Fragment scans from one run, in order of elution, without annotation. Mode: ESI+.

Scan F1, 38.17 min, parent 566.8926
```
90.979  63;
133.001  65;
158.965  1000;
209.047  96;
226.952  959;
227.204  67;
227.957  142;
228.950  140;
277.187  61;
294.934  114;
313.976  61;
465.229  61;
483.253  98;
565.365  79
```

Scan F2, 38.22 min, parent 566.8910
```
90.976  71;
158.965  1000;
160.972  67;
226.952  998;
227.196  63;
242.158  65;
284.284  61;
327.076  63;
341.251  71;
362.921  63;
465.244  75;
483.245  71;
565.280  105;
565.375  228
```

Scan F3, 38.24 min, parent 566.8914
```
90.974  75;
133.049  58;
158.965  797;
159.968  142;
171.104  58;
226.952  1000;
227.956  86;
228.955  62;
294.944  178;
318.142  64;
362.929  92;
455.313  59;
465.243  92;
483.237  69
```

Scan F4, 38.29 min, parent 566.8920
```
60.979  62;
90.981  120;
122.941  60;
158.964  699;
159.969  70;
226.953  1000;
227.207  64;
227.957  108;
260.215  89;
294.942  74;
330.347  60;
430.914  60;
483.241  65;
564.311  58
```

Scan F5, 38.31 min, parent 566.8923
```
147.118  46;
158.964  572;
171.094  51;
176.970  50;
226.953  1000;
227.957  70;
294.930  44;
323.116  41;
362.925  75;
461.348  41;
465.242  102;
483.242  75;
484.265  53;
565.373  71
```

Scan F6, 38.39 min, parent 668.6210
```
158.964  51;
226.951  167;
227.955  46;
283.265  1000;
284.266  217;
285.269  54;
294.941  74;
309.286  43;
311.294  759;
312.297  238;
313.307  43;
362.931  69;
665.593  44;
668.625  210
```

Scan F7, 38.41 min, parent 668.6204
```
139.007  32;
158.967  91;
226.953  138;
283.263  1000;
284.268  194;
296.988  32;
311.296  700;
312.297  333;
313.303  57;
362.928  33;
391.305  77;
430.916  52;
481.387  54;
668.619  248
```

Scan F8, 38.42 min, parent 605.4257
```
129.990  48;
200.948  110;
226.950  82;
238.116  48;
265.960  82;
289.297  48;
336.932  52;
467.312  50;
469.236  48;
537.386  48;
545.357  59;
571.646  48;
603.373  55;
605.426  1000
```

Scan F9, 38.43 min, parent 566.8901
```
46.992  37;
90.979  58;
158.964  570;
160.967  59;
167.156  45;
174.060  37;
226.952  1000;
265.966  42;
294.937  156;
465.233  54;
483.239  90;
484.243  53;
485.404  43;
565.372  38
```

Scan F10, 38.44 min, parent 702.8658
```
158.964  253;
226.952  1000;
227.953  43;
294.937  283;
296.947  39;
362.928  230;
364.933  62;
430.915  97;
498.907  50;
699.362  90;
700.197  39;
700.366  60;
700.557  39;
701.348  86
```

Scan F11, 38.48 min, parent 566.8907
```
158.964  841;
200.958  49;
210.099  56;
226.953  1000;
227.956  130;
228.962  53;
245.232  44;
252.868  47;
283.262  43;
294.936  148;
481.229  48;
483.252  73;
564.510  52;
565.360  60
```

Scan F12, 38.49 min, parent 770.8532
```
158.965  240;
195.006  81;
226.953  1000;
227.960  129;
228.964  95;
281.052  72;
294.941  246;
355.072  90;
356.080  69;
362.927  453;
371.101  76;
429.101  65;
430.916  212;
498.906  185
```

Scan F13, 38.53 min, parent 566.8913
```
90.980  83;
131.993  43;
158.965  624;
160.969  44;
161.018  72;
175.138  53;
176.970  42;
198.131  44;
226.282  46;
226.952  1000;
251.102  47;
294.939  118;
298.930  49;
465.240  49
```

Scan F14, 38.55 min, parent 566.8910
```
90.979  128;
158.964  718;
159.960  47;
161.021  51;
226.952  1000;
227.955  70;
294.942  141;
362.931  57;
379.177  78;
380.173  50;
483.240  80;
563.424  66;
565.290  63;
565.369  65
```

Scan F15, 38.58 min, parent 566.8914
```
90.980  45;
91.988  46;
104.992  60;
158.965  708;
206.072  42;
226.952  1000;
227.951  86;
228.952  47;
294.940  212;
362.935  92;
379.176  56;
393.184  41;
483.249  46;
563.399  60
```

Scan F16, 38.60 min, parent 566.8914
```
158.965  729;
165.023  59;
195.096  53;
203.178  53;
221.093  56;
226.952  1000;
227.960  94;
228.959  103;
294.935  132;
332.915  59;
350.157  61;
362.920  115;
379.182  105;
465.221  81
```

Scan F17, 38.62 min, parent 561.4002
```
226.947  35;
238.936  28;
244.211  26;
317.217  30;
319.225  31;
379.173  89;
393.185  88;
394.218  29;
425.310  36;
460.259  27;
493.210  28;
494.298  26;
559.365  46;
561.401  1000
```

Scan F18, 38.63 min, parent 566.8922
```
90.979  151;
158.866  51;
158.965  713;
167.074  46;
226.953  1000;
227.959  67;
244.961  53;
294.940  199;
362.923  46;
379.171  103;
380.177  58;
564.398  62;
564.469  58;
565.288  52
```

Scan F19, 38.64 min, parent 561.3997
```
135.109  23;
219.104  26;
268.966  30;
363.195  27;
379.171  101;
380.177  35;
381.194  25;
393.194  38;
394.179  25;
500.043  25;
559.139  34;
559.360  32;
559.515  34;
561.399  1000
```

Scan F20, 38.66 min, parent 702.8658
```
90.979  75;
158.965  253;
190.917  37;
198.972  37;
208.003  46;
226.953  1000;
227.952  36;
228.957  68;
294.942  255;
297.000  53;
341.313  37;
362.928  187;
430.920  69;
683.391  40
```

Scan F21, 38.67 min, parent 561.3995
```
109.104  31;
136.008  30;
149.016  29;
175.046  36;
226.955  46;
233.120  58;
303.247  30;
379.180  110;
379.263  30;
460.828  31;
558.161  31;
558.580  37;
559.355  35;
561.398  1000
```

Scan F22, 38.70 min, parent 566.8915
```
90.979  48;
158.965  772;
159.971  85;
226.952  1000;
227.958  99;
234.072  47;
294.944  113;
342.944  47;
362.925  101;
364.877  47;
379.174  67;
381.167  62;
563.404  114;
565.371  51
```

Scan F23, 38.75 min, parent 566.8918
```
158.965  806;
159.969  44;
226.953  1000;
228.958  43;
229.007  43;
230.938  53;
241.060  44;
294.937  177;
301.193  41;
301.220  43;
349.291  43;
430.917  43;
456.864  44;
565.384  88
```

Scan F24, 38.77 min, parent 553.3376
```
133.088  72;
158.961  106;
169.045  86;
187.058  92;
211.131  629;
212.138  112;
217.082  108;
226.953  82;
310.219  78;
357.188  607;
358.193  94;
407.277  541;
408.280  361;
553.335  1000
```

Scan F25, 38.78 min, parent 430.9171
```
90.979  86;
95.082  121;
118.994  99;
158.965  1000;
160.967  283;
179.000  96;
194.999  96;
197.012  111;
214.009  86;
226.950  405;
310.282  92;
365.197  99;
402.206  89;
429.322  255
```

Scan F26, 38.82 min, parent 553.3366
```
169.045  215;
187.059  176;
198.977  200;
211.130  542;
226.948  144;
357.187  577;
358.191  178;
407.279  869;
408.278  300;
463.209  111;
482.839  111;
550.640  161;
551.415  144;
553.337  1000
```

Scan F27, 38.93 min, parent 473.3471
```
118.994  20;
123.025  21;
135.003  103;
137.007  18;
138.010  19;
223.120  19;
226.949  21;
233.111  35;
292.231  19;
307.265  18;
387.030  19;
425.322  33;
471.323  34;
473.347  1000
```

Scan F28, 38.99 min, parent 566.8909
```
90.979  95;
103.042  54;
121.979  61;
156.986  53;
158.965  816;
164.125  56;
226.953  1000;
227.956  117;
228.952  125;
229.981  47;
294.941  156;
365.116  52;
565.291  71;
565.354  47
```

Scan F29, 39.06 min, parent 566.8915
```
90.979  77;
158.965  1000;
161.023  81;
177.015  53;
200.958  63;
207.016  61;
226.952  826;
227.052  63;
227.952  98;
228.964  90;
230.930  58;
294.940  132;
362.920  66;
565.304  76
```

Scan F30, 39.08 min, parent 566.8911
```
90.979  106;
135.007  42;
158.964  559;
160.964  56;
208.090  46;
226.953  1000;
227.958  75;
229.016  59;
267.275  50;
294.939  99;
357.278  50;
362.910  54;
362.952  45;
483.245  94
```

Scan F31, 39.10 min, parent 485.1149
```
158.961  66;
173.022  64;
177.007  68;
217.088  68;
223.070  64;
224.067  68;
264.922  64;
281.053  66;
283.044  62;
349.185  64;
353.269  66;
415.168  64;
482.264  127;
485.116  1000
```

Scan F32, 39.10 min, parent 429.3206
```
90.979  28;
120.968  11;
133.052  14;
149.050  11;
158.964  148;
186.976  13;
200.955  14;
226.954  31;
241.208  11;
259.914  12;
311.290  18;
367.282  12;
427.335  11;
429.320  1000
```

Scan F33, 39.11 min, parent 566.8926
```
90.977  72;
158.964  669;
184.982  40;
226.954  1000;
227.949  74;
233.226  42;
294.940  146;
295.157  46;
296.981  46;
311.264  40;
462.233  42;
483.258  78;
519.370  52;
565.311  48
```

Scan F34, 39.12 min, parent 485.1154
```
158.969  142;
223.063  85;
224.072  125;
227.044  85;
284.049  195;
303.015  85;
315.158  100;
337.173  83;
346.197  95;
442.302  93;
482.264  125;
482.808  93;
483.273  195;
485.115  1000
```

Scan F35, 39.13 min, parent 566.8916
```
91.973  50;
158.964  818;
159.965  75;
193.062  60;
195.107  53;
225.015  59;
226.952  1000;
227.959  79;
239.093  54;
264.281  51;
294.919  143;
294.945  124;
465.236  61;
533.863  60
```

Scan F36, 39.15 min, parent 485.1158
```
171.026  62;
207.030  67;
209.090  62;
218.203  81;
223.067  62;
224.064  65;
227.045  71;
285.022  62;
300.061  67;
349.188  123;
476.859  73;
482.273  159;
483.352  111;
485.114  1000
```

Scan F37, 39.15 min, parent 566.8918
```
91.981  46;
158.964  760;
175.038  52;
226.952  1000;
227.954  49;
293.825  46;
294.937  129;
362.926  63;
366.900  61;
382.862  52;
411.217  47;
478.246  47;
497.381  51;
519.363  51
```

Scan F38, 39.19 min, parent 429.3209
```
90.978  50;
91.979  18;
119.085  17;
136.042  19;
137.009  17;
137.128  19;
149.048  36;
158.965  209;
161.022  23;
226.951  41;
309.288  20;
426.321  18;
427.266  18;
429.322  1000
```

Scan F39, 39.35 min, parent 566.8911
```
82.994  45;
90.978  58;
153.050  47;
158.964  642;
159.973  77;
198.963  54;
200.954  79;
226.953  1000;
227.951  54;
294.937  151;
295.954  43;
483.275  63;
564.611  43;
565.273  74
```

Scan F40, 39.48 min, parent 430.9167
```
90.977  141;
116.997  75;
158.965  1000;
159.966  73;
179.002  117;
180.981  77;
191.035  66;
213.001  81;
226.951  75;
227.952  73;
299.204  113;
362.160  77;
429.217  70;
429.314  273
```

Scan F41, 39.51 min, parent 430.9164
```
90.978  208;
134.049  104;
158.965  1000;
179.007  71;
180.010  71;
182.985  76;
194.996  74;
196.979  96;
226.954  396;
231.008  84;
294.928  74;
307.275  74;
311.282  94;
429.315  231
```

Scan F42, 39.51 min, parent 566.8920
```
90.976  75;
158.909  46;
158.965  758;
159.968  50;
161.021  46;
209.053  44;
226.952  1000;
227.955  116;
294.296  55;
294.934  253;
319.183  44;
362.927  79;
434.302  47;
565.299  82
```

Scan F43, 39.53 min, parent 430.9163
```
90.977  168;
120.974  87;
150.125  90;
158.963  1000;
161.019  78;
196.992  99;
204.069  90;
226.952  179;
227.956  83;
265.057  85;
303.239  99;
341.367  83;
413.260  103;
429.319  408
```

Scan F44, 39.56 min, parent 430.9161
```
90.977  81;
125.094  81;
155.030  75;
158.964  1000;
159.966  143;
160.968  77;
164.988  75;
195.000  79;
226.951  437;
228.201  75;
269.092  83;
314.289  91;
429.251  96;
429.321  426
```

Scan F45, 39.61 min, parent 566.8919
```
158.965  1000;
159.978  53;
193.045  41;
221.075  49;
226.952  926;
227.957  52;
228.989  65;
294.940  120;
295.950  45;
327.230  42;
495.262  48;
524.349  42;
527.401  42;
540.229  42
```

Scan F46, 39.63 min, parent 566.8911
```
90.976  68;
149.048  44;
153.131  44;
158.963  652;
180.959  43;
226.952  1000;
228.953  44;
269.249  53;
294.942  178;
432.355  42;
481.217  59;
483.264  66;
565.273  47;
565.379  55
```

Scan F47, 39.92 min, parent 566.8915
```
90.977  43;
158.965  688;
159.966  63;
160.951  61;
160.973  52;
226.950  1000;
233.129  45;
254.144  49;
261.153  55;
294.943  117;
295.098  52;
362.932  48;
483.245  55;
516.244  48
```

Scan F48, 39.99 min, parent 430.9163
```
90.978  161;
148.051  82;
158.965  1000;
159.968  86;
160.966  131;
182.969  84;
194.998  100;
198.991  91;
226.952  414;
300.195  84;
316.129  91;
321.129  91;
323.143  91;
429.319  91
```

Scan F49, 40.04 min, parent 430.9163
```
70.047  146;
90.978  386;
109.023  126;
120.968  118;
158.964  1000;
194.993  150;
210.999  130;
214.980  122;
226.952  429;
233.119  232;
259.132  130;
312.302  185;
329.209  130;
429.322  445
```

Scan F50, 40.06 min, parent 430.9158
```
90.978  134;
95.057  78;
133.054  62;
158.965  1000;
159.969  83;
213.000  76;
226.951  357;
233.112  99;
236.139  83;
295.098  64;
301.133  70;
414.134  68;
428.417  72;
429.320  161
```

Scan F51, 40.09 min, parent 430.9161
```
90.979  165;
111.125  64;
135.051  62;
138.986  62;
151.046  79;
158.964  1000;
159.966  150;
189.014  69;
213.003  79;
215.105  66;
226.952  294;
233.111  120;
302.153  69;
429.311  124
```

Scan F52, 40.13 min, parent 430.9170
```
90.976  194;
158.964  1000;
171.018  85;
189.018  150;
190.032  93;
214.186  80;
214.985  78;
226.955  318;
233.112  217;
241.118  93;
317.130  88;
318.159  85;
428.252  85;
429.314  145
```

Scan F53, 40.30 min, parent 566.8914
```
90.979  182;
158.965  792;
159.965  60;
161.022  62;
166.131  60;
195.095  57;
200.952  57;
226.951  1000;
227.956  120;
294.941  141;
295.946  60;
359.220  58;
366.302  71;
430.891  57
```

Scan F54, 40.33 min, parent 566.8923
```
90.979  112;
92.985  46;
158.964  593;
160.977  50;
226.953  1000;
227.944  55;
277.011  52;
294.939  104;
362.936  62;
366.896  47;
373.260  46;
520.378  53;
565.317  82;
565.378  47
```

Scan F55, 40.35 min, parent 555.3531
```
169.041  82;
198.975  108;
207.012  88;
211.132  362;
212.135  100;
217.086  76;
239.158  139;
357.190  405;
358.195  282;
385.224  209;
386.227  96;
394.095  82;
409.292  765;
555.351  1000
```

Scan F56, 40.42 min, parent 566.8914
```
90.978  84;
158.965  861;
214.143  50;
214.988  54;
226.952  1000;
227.954  149;
228.994  56;
294.941  173;
341.250  69;
465.248  48;
479.238  50;
535.385  48;
540.227  51;
565.317  54
```

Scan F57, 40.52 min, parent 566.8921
```
90.977  126;
130.042  55;
158.965  993;
195.110  74;
226.953  1000;
227.953  127;
228.957  67;
294.938  234;
297.994  54;
360.123  55;
519.319  54;
538.225  72;
563.343  59;
565.292  78
```

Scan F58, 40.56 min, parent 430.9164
```
90.979  208;
158.964  1000;
179.000  114;
189.014  79;
210.990  84;
226.951  393;
283.084  86;
301.296  94;
311.286  127;
312.303  84;
385.220  107;
388.194  91;
428.308  201;
429.324  99
```

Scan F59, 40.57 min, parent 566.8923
```
143.114  49;
158.848  44;
158.965  895;
176.970  62;
226.952  1000;
227.947  51;
253.108  45;
272.257  45;
294.937  148;
309.172  45;
537.231  62;
538.231  60;
539.223  67;
564.646  60
```

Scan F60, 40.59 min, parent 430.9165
```
90.978  307;
120.977  88;
158.964  1000;
164.984  88;
167.102  88;
183.112  88;
226.950  559;
249.082  93;
309.276  157;
311.295  142;
327.161  88;
360.224  88;
427.327  95;
429.308  121
```

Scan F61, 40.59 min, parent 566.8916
```
90.979  126;
158.965  910;
205.906  42;
226.952  1000;
227.958  47;
228.969  52;
252.102  42;
294.941  183;
303.229  42;
430.925  77;
466.309  44;
537.222  56;
538.224  100;
563.521  47
```

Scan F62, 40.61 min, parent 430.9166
```
90.978  143;
100.073  56;
145.007  63;
149.050  58;
158.965  1000;
179.013  58;
195.994  58;
226.951  305;
311.298  63;
313.292  56;
321.158  63;
329.270  76;
391.194  71;
429.306  138
```

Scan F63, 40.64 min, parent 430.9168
```
90.983  90;
120.977  108;
127.114  99;
133.063  90;
158.964  1000;
159.965  201;
182.964  108;
199.000  93;
202.034  99;
214.114  96;
226.949  565;
311.300  99;
315.200  93;
429.316  175
```

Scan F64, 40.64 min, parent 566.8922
```
90.980  131;
158.964  663;
226.952  1000;
227.959  63;
248.012  43;
294.943  156;
362.122  46;
362.933  81;
417.201  55;
537.218  100;
538.231  103;
539.190  61;
539.223  59;
565.282  71
```

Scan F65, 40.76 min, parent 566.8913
```
90.980  107;
158.965  700;
178.997  43;
226.951  1000;
227.949  69;
228.954  72;
294.937  181;
299.310  44;
328.343  45;
362.936  61;
465.257  48;
497.338  44;
537.222  48;
538.227  48
```

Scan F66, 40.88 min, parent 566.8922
```
90.977  70;
158.963  777;
159.967  107;
160.962  57;
161.024  78;
176.971  54;
195.092  42;
226.952  1000;
227.958  64;
228.955  46;
294.943  64;
295.943  71;
522.195  50;
533.333  49
```

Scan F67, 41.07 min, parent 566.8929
```
90.976  81;
124.150  46;
157.085  51;
158.963  883;
160.966  50;
195.101  46;
221.195  46;
226.952  1000;
227.963  81;
244.910  47;
294.935  126;
337.200  44;
540.232  46;
565.256  63
```

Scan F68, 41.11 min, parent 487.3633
```
121.016  17;
125.018  24;
216.924  17;
248.181  17;
259.993  18;
349.204  20;
402.209  17;
448.355  19;
482.981  18;
483.883  21;
485.298  19;
485.340  17;
485.382  20;
487.360  1000
```

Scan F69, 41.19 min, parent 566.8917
```
90.977  170;
158.963  810;
161.025  55;
195.997  62;
226.796  56;
226.952  1000;
227.954  78;
294.938  242;
362.933  55;
497.345  61;
497.394  69;
506.356  58;
537.214  58;
565.267  86
```

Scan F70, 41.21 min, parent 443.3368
```
117.036  15;
123.042  22;
123.082  21;
125.016  17;
149.045  21;
158.971  17;
185.112  17;
242.922  18;
262.022  16;
305.252  17;
307.195  17;
367.293  17;
441.311  21;
443.335  1000
```

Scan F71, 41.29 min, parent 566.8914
```
90.976  41;
158.883  39;
158.963  491;
218.088  38;
226.951  1000;
227.958  71;
228.953  38;
230.916  39;
294.938  143;
298.910  43;
334.146  52;
362.927  53;
565.298  45;
565.379  40
```

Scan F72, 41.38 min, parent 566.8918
```
90.980  105;
91.981  39;
158.964  728;
160.969  39;
165.087  49;
170.932  44;
195.109  41;
226.951  1000;
229.040  48;
261.153  42;
294.938  220;
330.853  43;
522.214  56;
565.350  39
```

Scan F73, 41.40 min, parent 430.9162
```
90.977  369;
158.964  1000;
159.968  81;
161.021  92;
191.112  81;
216.089  84;
226.951  238;
228.950  113;
267.083  89;
294.931  84;
428.236  120;
428.308  94;
429.270  97;
429.329  126
```

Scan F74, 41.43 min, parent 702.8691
```
90.976  52;
158.964  288;
225.143  41;
226.952  1000;
227.954  121;
228.957  61;
294.938  276;
362.924  239;
430.921  180;
563.474  51;
566.884  43;
570.314  45;
633.435  102;
700.535  50
```

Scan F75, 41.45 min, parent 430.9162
```
90.978  138;
158.964  1000;
160.966  71;
164.987  71;
189.015  103;
226.951  243;
233.114  113;
309.284  119;
311.294  113;
312.289  84;
317.133  79;
366.298  75;
373.168  75;
429.320  98
```

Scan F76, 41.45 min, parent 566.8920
```
90.875  38;
90.977  66;
91.982  39;
158.964  712;
159.963  69;
185.114  48;
200.958  47;
226.015  55;
226.117  43;
226.952  1000;
294.938  105;
362.932  49;
426.275  44;
524.412  48
```

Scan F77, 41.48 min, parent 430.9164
```
90.978  108;
116.065  70;
151.053  66;
158.963  1000;
160.964  75;
180.982  72;
197.006  77;
226.951  418;
233.112  153;
234.108  70;
261.156  118;
281.102  70;
311.300  124;
429.326  81
```

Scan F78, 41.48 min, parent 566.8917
```
90.976  72;
158.965  825;
161.020  47;
195.107  39;
223.064  45;
226.951  1000;
227.958  74;
229.000  44;
233.115  80;
294.938  153;
411.168  52;
483.266  47;
497.385  43;
564.390  55
```

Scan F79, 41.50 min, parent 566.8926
```
90.978  56;
156.988  49;
158.963  830;
225.047  52;
226.952  1000;
227.952  84;
233.116  66;
268.260  61;
294.937  118;
451.262  53;
497.175  49;
563.355  49;
563.444  50;
565.287  59
```

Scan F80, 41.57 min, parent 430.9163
```
90.976  136;
145.100  75;
158.964  1000;
176.964  130;
197.026  77;
225.118  94;
226.951  292;
233.117  233;
293.119  70;
303.152  75;
311.287  121;
372.235  73;
428.285  83;
429.323  112
```

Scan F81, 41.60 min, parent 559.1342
```
134.997  45;
150.928  45;
158.968  40;
200.977  42;
207.092  55;
209.012  42;
226.952  45;
229.001  40;
251.196  56;
277.139  45;
359.246  40;
458.880  40;
556.318  40;
559.134  1000
```

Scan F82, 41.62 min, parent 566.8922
```
90.979  155;
158.868  52;
158.964  991;
159.965  92;
160.969  56;
163.002  52;
197.107  52;
226.951  1000;
294.945  105;
296.978  52;
299.196  53;
455.228  53;
459.086  52;
564.624  52
```

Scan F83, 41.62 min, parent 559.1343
```
135.009  69;
142.945  94;
158.965  120;
198.970  69;
286.054  67;
287.197  64;
300.068  67;
303.056  79;
312.908  64;
320.253  69;
344.112  67;
478.068  67;
556.521  77;
559.136  1000
```

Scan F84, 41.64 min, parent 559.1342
```
90.980  62;
133.093  57;
135.000  50;
137.058  49;
144.933  62;
158.962  93;
223.061  70;
226.940  54;
255.119  55;
269.040  54;
293.147  49;
304.235  50;
491.326  52;
559.135  1000
```

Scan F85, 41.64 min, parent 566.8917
```
90.979  58;
158.964  635;
159.965  42;
161.017  71;
226.952  1000;
227.949  58;
230.928  47;
233.110  66;
293.144  49;
294.940  130;
299.204  42;
402.190  49;
497.379  72;
527.520  45
```

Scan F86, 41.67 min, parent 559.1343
```
132.987  62;
158.964  110;
171.010  66;
207.018  64;
275.130  62;
285.052  66;
354.897  66;
355.153  79;
356.146  74;
407.292  64;
425.223  66;
465.240  64;
557.600  76;
559.133  1000
```

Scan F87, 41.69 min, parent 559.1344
```
121.106  46;
198.977  48;
207.032  64;
228.128  48;
228.992  45;
235.199  49;
263.169  52;
287.192  52;
307.027  48;
353.274  54;
421.217  58;
501.372  51;
557.443  64;
559.135  1000
```

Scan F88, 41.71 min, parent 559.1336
```
149.022  52;
163.041  48;
175.963  53;
223.072  45;
266.147  45;
268.000  66;
311.264  41;
315.161  52;
317.210  43;
343.197  43;
343.230  46;
555.362  50;
557.197  40;
559.136  1000
```

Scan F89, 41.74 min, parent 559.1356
```
158.956  46;
195.096  41;
198.970  48;
216.921  39;
217.088  41;
287.204  44;
300.068  39;
301.061  44;
354.270  44;
386.272  39;
421.238  65;
441.032  45;
557.468  48;
559.135  1000
```

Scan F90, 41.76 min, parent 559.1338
```
120.964  29;
158.964  31;
198.977  27;
211.031  29;
226.941  27;
233.074  33;
282.048  37;
293.144  28;
294.142  27;
303.088  29;
353.307  42;
493.396  27;
554.823  29;
559.133  1000
```

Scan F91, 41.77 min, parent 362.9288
```
90.980  213;
149.016  78;
149.089  69;
158.964  1000;
161.014  53;
172.813  75;
176.970  72;
219.139  100;
221.128  78;
226.948  62;
361.158  109;
361.196  94
```

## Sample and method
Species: Pseudomonas aeruginosa
Instrument: maXis
Preparation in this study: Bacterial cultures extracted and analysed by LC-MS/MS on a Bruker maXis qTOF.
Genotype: phzF2 transposon insertion mutant
Strain: PAO1 phzF2 transposon mutant
Dataset: Paeruginosa PAO1 - PhzF2 metabolomics
